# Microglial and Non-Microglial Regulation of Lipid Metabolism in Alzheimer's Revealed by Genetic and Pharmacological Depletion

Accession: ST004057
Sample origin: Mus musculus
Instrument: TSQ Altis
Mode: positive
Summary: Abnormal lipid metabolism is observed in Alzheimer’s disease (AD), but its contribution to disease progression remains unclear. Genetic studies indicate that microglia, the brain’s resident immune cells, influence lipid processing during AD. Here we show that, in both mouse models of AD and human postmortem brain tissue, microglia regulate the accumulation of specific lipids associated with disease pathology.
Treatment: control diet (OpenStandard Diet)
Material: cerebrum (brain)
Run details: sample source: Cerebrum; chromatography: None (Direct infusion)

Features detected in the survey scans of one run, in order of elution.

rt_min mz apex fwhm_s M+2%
6.08 952.6 2.3e5 26 -
6.08 895.0 2.2e5 9 -
6.08 949.6 1.8e5 26 -
6.09 829.8 3.6e5 9 -
6.09 828.2 3.0e5 5 -
6.09 896.7 2.7e5 27 -
6.09 702.6 2.4e5 36 -
6.09 600.8 2.3e5 7 -
6.09 967.9 2.2e5 47 -
6.09 640.1 1.9e5 29 -
6.09 932.2 1.8e5 6 -
6.09 826.2 1.8e5 13 -
6.11 911.7 2.6e5 35 -
6.11 635.5 2.3e5 38 -
6.11 676.1 2.3e5 9 -
6.11 888.2 1.9e5 38 -
6.11 894.2 1.8e5 6 -
6.11 650.6 1.8e5 33 -
6.11 910.0 1.7e5 10 -
6.11 928.1 1.7e5 16 -
6.12 869.4 2.6e5 12 -
6.12 822.1 2.4e5 9 -
6.12 627.6 2.2e5 7 -
6.12 959.3 2.0e5 22 -
6.12 667.4 2.0e5 25 -
6.12 920.3 1.8e5 7 -
6.12 951.8 1.8e5 28 -
6.13 866.7 3.1e5 10 -
6.13 865.8 2.1e5 9 -
6.13 626.9 1.9e5 10 -
6.13 997.3 1.9e5 6 -
6.13 863.4 1.8e5 10 -
6.15 918.3 1.9e5 27 -
6.15 922.0 1.7e5 6 -
6.16 673.7 2.4e5 6 -
6.16 855.3 2.3e5 17 -
6.16 657.1 2.1e5 8 -
6.16 879.3 2.1e5 10 -
6.17 861.6 2.5e5 51 -
6.17 691.1 2.2e5 12 -
